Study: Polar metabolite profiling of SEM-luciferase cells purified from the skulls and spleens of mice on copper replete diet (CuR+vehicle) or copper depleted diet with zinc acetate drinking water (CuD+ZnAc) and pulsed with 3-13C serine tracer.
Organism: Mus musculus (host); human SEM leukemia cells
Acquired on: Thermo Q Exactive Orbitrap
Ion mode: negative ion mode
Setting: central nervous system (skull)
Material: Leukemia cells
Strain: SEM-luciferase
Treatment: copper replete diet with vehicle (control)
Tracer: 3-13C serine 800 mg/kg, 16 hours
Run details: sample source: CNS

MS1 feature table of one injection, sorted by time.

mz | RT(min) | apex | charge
175.004 | 8.15 | 4.2e6 | -
273.000 | 8.15 | 1.7e6 | -
125.007 | 8.17 | 4.1e6 | -
391.034 | 8.17 | 3.3e6 | -
550.069 | 8.17 | 3.2e6 | -
521.034 | 8.17 | 2.7e6 | -
458.084 | 8.17 | 1.3e6 | -
175.056 | 8.19 | 3.6e6 | -
174.995 | 8.19 | 3.3e6 | -
425.055 | 8.19 | 2.8e6 | -
749.086 | 8.19 | 2.6e6 | -
381.112 | 8.19 | 1.4e6 | -
73.030 | 8.21 | 2.0e6 | -
350.050 | 8.23 | 1.5e6 | -
570.999 | 8.23 | 1.5e6 | -
218.067 | 8.27 | 2.4e6 | -
75.106 | 8.29 | 1.4e6 | -
375.004 | 8.36 | 2.4e6 | -
86.001 | 8.40 | 3.4e6 | -
91.717 | 8.40 | 2.2e6 | -
487.202 | 8.40 | 2.1e6 | -
175.002 | 8.42 | 4.2e6 | -
174.984 | 8.42 | 3.0e6 | -
131.035 | 8.42 | 2.8e6 | -
195.052 | 8.44 | 2.9e6 | -
253.003 | 8.44 | 2.5e6 | -
389.014 | 8.50 | 3.0e6 | -
161.046 | 8.50 | 2.5e6 | -
334.077 | 8.50 | 2.4e6 | -
88.012 | 8.50 | 2.3e6 | -
72.993 | 8.50 | 1.8e6 | -
337.079 | 8.50 | 1.7e6 | -
131.047 | 8.50 | 1.5e6 | -
324.095 | 8.52 | 4.1e6 | -
117.019 | 8.53 | 2.1e6 | -
570.999 | 8.53 | 1.8e6 | -
323.063 | 8.55 | 2.8e6 | -
321.047 | 8.55 | 2.3e6 | -
146.051 | 8.61 | 4.1e6 | -
645.136 | 8.61 | 2.7e6 | -
723.174 | 8.61 | 1.7e6 | -
483.107 | 8.63 | 3.6e6 | 1
629.116 | 8.63 | 2.3e6 | -
687.103 | 8.63 | 1.8e6 | -
636.141 | 8.63 | 1.6e6 | -
128.007 | 8.63 | 1.2e6 | -
164.513 | 8.65 | 3.5e6 | -
152.060 | 8.65 | 2.7e6 | -
344.007 | 8.65 | 2.6e6 | -
322.079 | 8.65 | 2.2e6 | -
320.063 | 8.65 | 1.3e6 | -
710.160 | 8.65 | 1.1e6 | -
147.043 | 8.67 | 3.4e6 | -
652.119 | 8.67 | 2.4e6 | -
643.094 | 8.67 | 1.7e6 | -
462.105 | 8.67 | 1.5e6 | -
326.189 | 8.67 | 1.2e6 | -
359.096 | 8.67 | 7.5e5 | -
511.068 | 8.69 | 2.4e6 | -
268.056 | 8.69 | 2.3e6 | -
438.069 | 8.69 | 2.1e6 | -
247.047 | 8.69 | 1.7e6 | -
262.019 | 8.69 | 1.4e6 | -
123.902 | 8.69 | 1.1e6 | -
647.134 | 8.69 | 8.1e5 | -
774.172 | 8.71 | 1.3e6 | -
461.076 | 8.71 | 1.3e6 | -
257.091 | 8.71 | 1.3e6 | -
353.010 | 8.71 | 9.9e5 | -
646.137 | 8.71 | 9.0e5 | -
305.052 | 8.73 | 2.8e6 | -
218.036 | 8.73 | 2.6e6 | -
315.082 | 8.73 | 2.2e6 | -
253.032 | 8.73 | 2.0e6 | -
643.176 | 8.73 | 1.9e6 | -
307.074 | 8.73 | 1.8e6 | -
154.014 | 8.73 | 1.2e6 | -
157.124 | 8.73 | 9.3e5 | -
679.191 | 8.73 | 6.8e5 | -
394.066 | 8.73 | 5.0e5 | -
228.024 | 8.74 | 2.0e6 | -
212.066 | 8.74 | 2.0e6 | -
409.100 | 8.74 | 1.8e6 | -
256.056 | 8.74 | 1.7e6 | -
855.223 | 8.74 | 1.6e6 | -
229.960 | 8.74 | 1.5e6 | -
482.089 | 8.74 | 1.3e6 | -
704.145 | 8.74 | 1.1e6 | -
385.127 | 8.74 | 1.0e6 | -
136.034 | 8.74 | 1.0e6 | -
242.080 | 8.74 | 9.0e5 | -
396.973 | 8.74 | 8.9e5 | -
174.013 | 8.74 | 8.6e5 | -
307.990 | 8.74 | 6.5e5 | -
168.028 | 8.76 | 3.2e6 | -
573.149 | 8.76 | 2.1e6 | -
528.110 | 8.76 | 2.0e6 | 1
535.028 | 8.76 | 1.8e6 | -
688.215 | 8.76 | 1.5e6 | -
335.036 | 8.76 | 1.2e6 | -
220.033 | 8.76 | 8.2e5 | -
210.034 | 8.76 | 5.6e5 | -
175.089 | 8.78 | 1.4e6 | -
152.012 | 8.78 | 1.4e6 | -
201.022 | 8.78 | 1.2e6 | -
349.043 | 8.78 | 1.1e6 | -
312.173 | 8.78 | 8.8e5 | -
514.139 | 8.78 | 7.3e5 | -
137.941 | 8.78 | 6.2e5 | -
78.959 | 8.80 | 2.2e6 | -
717.194 | 8.80 | 2.1e6 | -
122.986 | 8.80 | 1.7e6 | -
550.119 | 8.80 | 1.6e6 | -
185.970 | 8.80 | 1.5e6 | -
98.967 | 8.80 | 1.5e6 | -
397.116 | 8.80 | 1.3e6 | -
228.065 | 8.80 | 1.1e6 | -
389.051 | 8.80 | 7.1e5 | -
664.183 | 8.80 | 6.0e5 | -
556.107 | 8.80 | 6.0e5 | -
123.009 | 8.80 | 3.8e5 | -
130.051 | 8.82 | 1.7e6 | -
279.000 | 8.82 | 1.0e6 | -
351.095 | 8.82 | 7.7e5 | -
213.018 | 8.82 | 6.0e5 | -
166.055 | 8.82 | 5.9e5 | -
376.043 | 8.84 | 1.7e6 | -
488.150 | 8.84 | 1.4e6 | -
350.074 | 8.84 | 1.1e6 | -
343.093 | 8.84 | 9.9e5 | -
280.037 | 8.84 | 8.0e5 | -
331.051 | 8.84 | 5.7e5 | -
207.031 | 8.84 | 4.7e5 | -
273.093 | 8.86 | 8.2e5 | -
116.072 | 8.86 | 7.0e5 | -
397.965 | 8.86 | 6.7e5 | -
308.982 | 8.86 | 5.6e5 | -
349.060 | 8.86 | 4.5e5 | -
160.062 | 8.88 | 4.1e6 | -
401.018 | 8.88 | 2.6e6 | -
491.130 | 8.88 | 2.3e6 | -
315.097 | 8.88 | 1.4e6 | -
153.990 | 8.88 | 1.4e6 | -
258.986 | 8.88 | 1.3e6 | -
301.066 | 8.88 | 1.1e6 | -
225.065 | 8.88 | 1.1e6 | -
108.000 | 8.88 | 9.5e5 | -
197.996 | 8.88 | 9.3e5 | -
145.051 | 8.88 | 6.7e5 | -
85.005 | 8.88 | 6.6e5 | -
279.073 | 8.88 | 5.5e5 | -
216.053 | 8.88 | 4.9e5 | -
203.020 | 8.88 | 4.5e5 | -
536.031 | 8.88 | 3.4e5 | -
243.063 | 8.88 | 3.3e5 | -
137.041 | 8.90 | 3.5e6 | -
862.160 | 8.90 | 1.6e6 | 1
817.121 | 8.90 | 1.6e6 | 1
330.045 | 8.90 | 1.4e6 | -
197.977 | 8.90 | 1.4e6 | -
357.156 | 8.90 | 1.3e6 | -
114.020 | 8.90 | 1.3e6 | -
126.986 | 8.90 | 6.7e5 | -
199.025 | 8.90 | 6.3e5 | -
276.988 | 8.90 | 5.6e5 | -
187.025 | 8.90 | 5.5e5 | -
272.055 | 8.92 | 3.9e6 | -
628.074 | 8.92 | 1.6e6 | -
308.063 | 8.92 | 9.5e5 | -
335.063 | 8.92 | 7.5e5 | -
142.051 | 8.92 | 7.1e5 | -
340.205 | 8.92 | 6.7e5 | -
153.946 | 8.92 | 5.6e5 | -
253.003 | 8.92 | 5.1e5 | -
229.036 | 8.92 | 4.9e5 | -
407.084 | 8.92 | 4.0e5 | -
197.912 | 8.92 | 3.9e5 | -
154.003 | 8.94 | 1.6e6 | -
159.030 | 8.94 | 1.4e6 | -
718.115 | 8.94 | 7.9e5 | -
342.558 | 8.94 | 7.7e5 | -
342.001 | 8.94 | 7.5e5 | -
134.035 | 8.94 | 7.2e5 | -
233.031 | 8.94 | 6.5e5 | -
353.055 | 8.94 | 6.3e5 | -
157.062 | 8.94 | 5.9e5 | -
197.057 | 8.95 | 2.4e6 | 1
259.985 | 8.95 | 1.1e6 | -
835.138 | 8.95 | 9.8e5 | -
196.071 | 8.95 | 8.6e5 | -
214.084 | 8.95 | 6.5e5 | -
306.051 | 8.95 | 6.1e5 | -
228.052 | 8.95 | 5.9e5 | -
394.053 | 8.95 | 5.1e5 | -
100.004 | 8.95 | 4.9e5 | -
382.966 | 8.95 | 4.8e5 | -
227.202 | 8.95 | 4.4e5 | -
226.084 | 8.97 | 1.8e6 | -
252.022 | 8.97 | 1.1e6 | -
252.526 | 8.97 | 1.1e6 | -
